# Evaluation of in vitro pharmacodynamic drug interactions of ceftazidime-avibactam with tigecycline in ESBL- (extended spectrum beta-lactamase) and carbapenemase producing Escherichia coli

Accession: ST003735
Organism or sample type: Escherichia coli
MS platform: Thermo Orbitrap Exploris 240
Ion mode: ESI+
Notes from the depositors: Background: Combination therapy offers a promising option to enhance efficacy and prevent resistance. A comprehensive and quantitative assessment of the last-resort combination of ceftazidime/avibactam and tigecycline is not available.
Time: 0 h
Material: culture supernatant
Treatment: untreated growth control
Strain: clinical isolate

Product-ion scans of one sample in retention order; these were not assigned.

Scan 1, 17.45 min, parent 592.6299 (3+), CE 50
Peak m/z	Abund [%]
172.3346	18
175.6360	21
183.4964	18
228.4184	100
254.9824	22
266.3704	19
275.2025	21
292.2903	21
1078.8098	20
1085.3494	20
1465.7388	24
1773.8666	21

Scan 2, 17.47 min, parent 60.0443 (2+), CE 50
Peak m/z	Abund [%]
42.0338	10
43.0178	31
45.5165	2
58.4276	1
60.0443	100
63.0863	2
95.8105	2
113.3424	2

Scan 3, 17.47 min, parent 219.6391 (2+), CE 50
Peak m/z	Abund [%]
56.0495	4
60.0445	7
60.4348	3
72.0806	5
74.0600	13
84.0807	100
86.0964	8
91.0541	4
107.0496	4
129.1022	5
136.0760	10
165.0568	3
204.3483	3
228.4266	4

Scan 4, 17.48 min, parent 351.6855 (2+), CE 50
Peak m/z	Abund [%]
86.0601	43
112.0871	39
228.4180	100
243.6613	19
256.0449	20
304.2703	21
355.9887	23

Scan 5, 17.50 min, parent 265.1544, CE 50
Peak m/z	Abund [%]
56.9238	13
72.0809	40
105.0683	15
120.0805	100

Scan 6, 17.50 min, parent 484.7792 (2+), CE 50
Peak m/z	Abund [%]
124.2225	21
228.3624	28
228.4236	100
329.9974	20
766.5743	25

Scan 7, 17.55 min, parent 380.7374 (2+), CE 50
Peak m/z	Abund [%]
81.7688	24
84.0809	100
95.1812	27
228.3745	28
228.4272	71
228.4513	29
233.2991	24
354.7651	29
366.1251	28
429.2261	25

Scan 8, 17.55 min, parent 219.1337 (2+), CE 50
Peak m/z	Abund [%]
56.0496	7
60.0444	13
72.0808	5
74.0601	12
74.2799	4
84.0807	100
86.0965	9
91.0536	4
103.9894	4
129.1027	7
136.0757	11
228.4052	7
228.4300	4
367.7644	4

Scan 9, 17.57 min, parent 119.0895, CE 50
Peak m/z	Abund [%]
54.0607	21
56.0496	18
72.0805	34
73.0839	100
119.0903	19

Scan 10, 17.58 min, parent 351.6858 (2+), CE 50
Peak m/z	Abund [%]
76.9719	39
115.5060	55
145.2654	51
147.9887	45
161.2915	43
228.4040	100
228.4597	44
419.4290	45

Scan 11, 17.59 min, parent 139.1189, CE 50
Peak m/z	Abund [%]
47.0533	34
52.0340	28
70.0652	53
92.1102	100
105.1052	29

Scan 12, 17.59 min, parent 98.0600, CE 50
Peak m/z	Abund [%]
70.0650	100
98.0600	58

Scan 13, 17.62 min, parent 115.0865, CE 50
Peak m/z	Abund [%]
70.0650	100
115.0863	13

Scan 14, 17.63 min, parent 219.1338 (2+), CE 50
Peak m/z	Abund [%]
50.9115	13
56.0496	18
60.0443	80
62.5908	14
72.0807	60
74.0599	100
84.0806	64
86.0964	78
129.7679	14
132.1016	25
173.1286	22
173.1625	13
181.2017	14
228.4227	42

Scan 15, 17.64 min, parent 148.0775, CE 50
Peak m/z	Abund [%]
56.0496	25
84.0444	83
84.0808	29
85.0839	100

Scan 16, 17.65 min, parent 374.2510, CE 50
Peak m/z	Abund [%]
51.0259	30
70.0651	100
84.0809	85
147.1143	30
374.2503	31

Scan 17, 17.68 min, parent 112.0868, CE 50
Peak m/z	Abund [%]
70.0651	27
84.0806	25
95.0605	100
112.0870	75

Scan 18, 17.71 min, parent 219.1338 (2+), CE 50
Peak m/z	Abund [%]
56.0493	14
60.0444	77
70.4965	13
72.0808	46
73.0385	12
74.0600	82
84.0808	36
86.0964	54
109.2942	12
118.0859	18
132.1021	20
228.4174	100
269.9164	11
347.8191	11

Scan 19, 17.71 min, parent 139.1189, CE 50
Peak m/z	Abund [%]
51.7426	24
62.3897	26
78.3421	27
79.2191	27
92.1103	100
97.8091	27
139.1228	41

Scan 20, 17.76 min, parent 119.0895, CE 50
Peak m/z	Abund [%]
56.0493	23
56.0575	28
73.0842	100
91.0543	24

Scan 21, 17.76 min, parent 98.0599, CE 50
Peak m/z	Abund [%]
70.0649	100
98.0604	62

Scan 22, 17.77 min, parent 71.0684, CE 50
Peak m/z	Abund [%]
56.9704	5
71.0683	100

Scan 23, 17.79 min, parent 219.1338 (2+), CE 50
Peak m/z	Abund [%]
60.0444	65
68.3573	15
72.0808	55
74.0599	100
84.0812	17
84.2376	17
86.0964	82
132.1022	21
145.9035	12
228.3992	26
228.4294	46
360.3135	15

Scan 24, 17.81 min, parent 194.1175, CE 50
Peak m/z	Abund [%]
58.1876	30
70.9130	27
107.0497	36
111.5417	30
115.3423	30
126.6991	36
135.0446	100
153.3509	31
160.4783	32
181.6779	30

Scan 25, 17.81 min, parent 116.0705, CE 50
Peak m/z	Abund [%]
70.0651	100
116.0707	23

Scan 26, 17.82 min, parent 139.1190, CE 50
Peak m/z	Abund [%]
70.0651	72
87.9935	41
92.1104	100
139.1223	94

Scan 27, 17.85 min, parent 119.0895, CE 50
Peak m/z	Abund [%]
49.9283	21
54.9646	21
72.0808	53
73.0838	100

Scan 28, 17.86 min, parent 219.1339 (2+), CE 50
Peak m/z	Abund [%]
52.0219	12
56.0495	21
60.0443	71
66.4931	15
72.0809	55
74.0600	100
84.0808	17
86.0964	89
189.3248	13
228.4081	49

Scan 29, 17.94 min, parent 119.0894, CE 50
Peak m/z	Abund [%]
72.0809	40
73.0782	30
73.0842	100
74.0601	38
117.1359	28

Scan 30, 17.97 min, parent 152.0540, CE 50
Peak m/z	Abund [%]
42.6343	45
48.3088	42
49.6978	41
55.1741	42
56.0496	100
60.9813	46
65.2053	51
94.8148	52
101.7594	47
103.2797	57
120.2707	48

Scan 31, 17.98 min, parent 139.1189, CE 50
Peak m/z	Abund [%]
58.0225	30
65.0937	40
70.0651	75
92.1104	100
125.9650	34
139.1228	84

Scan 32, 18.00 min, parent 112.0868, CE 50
Peak m/z	Abund [%]
46.9552	13
64.0644	15
70.0651	21
95.0601	100
112.0871	63

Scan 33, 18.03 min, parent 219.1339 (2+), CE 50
Peak m/z	Abund [%]
60.0443	79
70.8509	15
72.0808	40
74.0598	98
86.0963	100
132.1020	35
228.4094	51
244.3124	15
276.2803	14

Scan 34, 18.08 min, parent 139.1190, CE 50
Peak m/z	Abund [%]
70.0652	41
92.1100	100
111.0926	43
139.1229	48

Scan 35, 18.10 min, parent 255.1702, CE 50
Peak m/z	Abund [%]
67.9475	47
70.0649	73
86.0966	100
255.1695	51

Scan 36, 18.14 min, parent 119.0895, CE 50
Peak m/z	Abund [%]
64.8862	28
73.0843	100
74.0598	30
84.9914	25

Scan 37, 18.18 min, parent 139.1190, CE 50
Peak m/z	Abund [%]
49.0340	34
70.0652	99
92.1103	100

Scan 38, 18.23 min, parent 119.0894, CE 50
Peak m/z	Abund [%]
62.9680	19
73.0840	100
91.0547	28
99.8776	17

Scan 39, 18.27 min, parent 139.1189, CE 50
Peak m/z	Abund [%]
70.0652	65
92.1105	100

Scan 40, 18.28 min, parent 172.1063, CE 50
Peak m/z	Abund [%]
52.6980	29
89.7368	25
126.1013	100

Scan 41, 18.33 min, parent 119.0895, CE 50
Peak m/z	Abund [%]
72.0808	24
73.0837	100
114.4497	20

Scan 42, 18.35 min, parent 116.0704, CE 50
Peak m/z	Abund [%]
70.0650	100
116.0705	24

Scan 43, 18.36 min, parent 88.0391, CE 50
Peak m/z	Abund [%]
42.0338	100
46.0651	29
70.0653	38
88.0395	72

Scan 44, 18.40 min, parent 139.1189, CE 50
Peak m/z	Abund [%]
69.0974	43
70.0652	55
86.0104	44
87.0402	44
92.1106	100
123.9615	42

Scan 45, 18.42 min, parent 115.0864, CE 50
Peak m/z	Abund [%]
70.0650	100
77.0650	2
97.0756	3
115.0869	10

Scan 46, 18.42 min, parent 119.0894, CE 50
Peak m/z	Abund [%]
56.0576	31
72.0810	31
73.0841	100
119.0890	24

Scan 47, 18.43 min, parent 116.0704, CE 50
Peak m/z	Abund [%]
70.0651	100
116.0706	23

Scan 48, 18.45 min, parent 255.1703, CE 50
Peak m/z	Abund [%]
69.0699	66
86.0965	100
95.9195	52
255.1674	68

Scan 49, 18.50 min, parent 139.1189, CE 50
Peak m/z	Abund [%]
70.0652	77
92.1102	100
107.9344	34

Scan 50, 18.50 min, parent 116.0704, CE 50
Peak m/z	Abund [%]
70.0650	100
116.0706	23

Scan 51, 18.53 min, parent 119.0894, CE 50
Peak m/z	Abund [%]
72.0808	38
73.0842	100
103.0547	27
113.2381	18

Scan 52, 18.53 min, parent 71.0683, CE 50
Peak m/z	Abund [%]
51.1253	6
71.0684	100

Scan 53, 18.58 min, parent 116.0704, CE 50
Peak m/z	Abund [%]
70.0650	100
116.0705	23

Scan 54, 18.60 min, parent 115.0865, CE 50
Peak m/z	Abund [%]
70.0650	100
73.0126	2
97.0760	3
115.0868	10

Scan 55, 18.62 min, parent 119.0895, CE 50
Peak m/z	Abund [%]
56.0493	39
69.3419	30
73.0841	100
94.6746	44

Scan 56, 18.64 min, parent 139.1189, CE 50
Peak m/z	Abund [%]
70.0653	70
92.1100	97
139.1222	100

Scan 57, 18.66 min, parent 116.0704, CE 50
Peak m/z	Abund [%]
70.0650	100
116.0705	22

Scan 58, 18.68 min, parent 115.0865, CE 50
Peak m/z	Abund [%]
70.0651	100
87.9432	2
97.0760	2
98.8905	2
115.0868	8

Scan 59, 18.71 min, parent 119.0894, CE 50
Peak m/z	Abund [%]
54.9758	22
73.0840	100
103.0550	28
109.1396	25

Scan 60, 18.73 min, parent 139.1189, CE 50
Peak m/z	Abund [%]
50.8730	31
58.5582	29
62.7354	28
64.3210	30
70.0651	47
70.8104	31
74.5570	28
92.1100	100
94.5529	31
94.5681	36
131.7744	33

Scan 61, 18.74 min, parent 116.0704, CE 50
Peak m/z	Abund [%]
70.0650	100
116.0705	24

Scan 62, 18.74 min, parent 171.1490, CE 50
Peak m/z	Abund [%]
41.9409	53
46.0651	100
72.0443	81
89.0713	51
171.1516	64

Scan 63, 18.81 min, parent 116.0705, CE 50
Peak m/z	Abund [%]
70.0650	100
116.0705	22

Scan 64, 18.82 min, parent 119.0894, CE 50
Peak m/z	Abund [%]
41.5983	28
44.3339	25
72.0807	26
73.0841	100
86.2599	29
103.0539	32

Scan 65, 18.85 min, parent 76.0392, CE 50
Peak m/z	Abund [%]
46.0388	23
76.0393	100

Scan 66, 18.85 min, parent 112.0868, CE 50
Peak m/z	Abund [%]
50.9394	18
55.0597	17
70.0652	34
84.0809	44
95.0601	100
112.0872	82

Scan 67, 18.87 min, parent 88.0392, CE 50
Peak m/z	Abund [%]
42.0338	100
43.0542	31
46.0763	24
88.0393	55

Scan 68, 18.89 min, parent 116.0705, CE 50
Peak m/z	Abund [%]
70.0650	100
116.0705	25

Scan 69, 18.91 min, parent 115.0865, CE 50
Peak m/z	Abund [%]
70.0650	100
85.8426	2
97.0764	3
115.0867	10

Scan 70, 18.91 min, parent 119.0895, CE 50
Peak m/z	Abund [%]
44.9046	23
72.0805	45
73.0842	100
94.9827	21

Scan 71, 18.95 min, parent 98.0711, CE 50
Peak m/z	Abund [%]
70.0650	100
98.0713	43

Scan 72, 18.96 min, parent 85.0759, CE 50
Peak m/z	Abund [%]
41.2661	100
52.1162	99
85.0766	94

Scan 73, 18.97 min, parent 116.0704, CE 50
Peak m/z	Abund [%]
70.0651	100
116.0706	22

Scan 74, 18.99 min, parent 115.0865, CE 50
Peak m/z	Abund [%]
66.1240	2
70.0650	100
91.9774	2
115.0866	9

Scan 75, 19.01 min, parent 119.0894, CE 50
Peak m/z	Abund [%]
51.5714	23
53.7827	25
65.2107	23
73.0842	100
103.0544	25
119.0897	39

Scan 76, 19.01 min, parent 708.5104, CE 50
Peak m/z	Abund [%]
110.0437	34
191.1290	31
207.1266	31
327.0769	50
379.2359	37
383.1395	54
495.2700	100

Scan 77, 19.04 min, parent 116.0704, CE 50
Peak m/z	Abund [%]
70.0650	100
116.0705	22

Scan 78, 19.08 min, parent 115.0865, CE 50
Peak m/z	Abund [%]
45.5681	2
50.2004	2
58.3937	3
60.7319	2
61.3361	2
61.4516	2
70.0650	100
76.8183	2
78.3680	2
93.7237	2
97.0761	4
115.0866	9

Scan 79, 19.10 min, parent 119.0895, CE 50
Peak m/z	Abund [%]
45.3081	30
70.1701	29
73.0842	100
74.0598	41
103.0548	34

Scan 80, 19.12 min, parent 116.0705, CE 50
Peak m/z	Abund [%]
70.0651	100
116.0705	23

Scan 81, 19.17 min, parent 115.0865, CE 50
Peak m/z	Abund [%]
44.0494	3
70.0650	100
92.8786	3
97.0763	3
115.0868	11

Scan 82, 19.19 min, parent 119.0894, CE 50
Peak m/z	Abund [%]
46.0681	29
55.9662	27
73.0841	100
103.0546	27

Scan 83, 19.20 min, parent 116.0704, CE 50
Peak m/z	Abund [%]
70.0650	100
116.0705	22

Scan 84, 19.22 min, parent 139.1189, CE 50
Peak m/z	Abund [%]
70.0516	28
92.1103	100

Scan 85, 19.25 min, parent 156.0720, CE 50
Peak m/z	Abund [%]
60.0566	12
110.0712	100
129.8651	9
138.0488	8

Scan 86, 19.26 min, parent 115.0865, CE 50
Peak m/z	Abund [%]
68.9746	2
70.0651	100
97.0762	4
115.0869	9

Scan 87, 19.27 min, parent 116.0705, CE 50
Peak m/z	Abund [%]
70.0650	100
116.0705	23

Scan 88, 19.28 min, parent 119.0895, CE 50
Peak m/z	Abund [%]
43.8762	35
48.2227	38
49.0592	39
73.0842	100
101.9103	38

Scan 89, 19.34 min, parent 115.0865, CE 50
Peak m/z	Abund [%]
47.2370	2
70.0651	100
79.6080	2
115.0867	6

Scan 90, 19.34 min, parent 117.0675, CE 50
Peak m/z	Abund [%]
53.0388	1
55.0150	2
70.0651	28
71.0684	100
72.0809	3

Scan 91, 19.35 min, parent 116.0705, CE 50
Peak m/z	Abund [%]
70.0651	100
116.0705	22
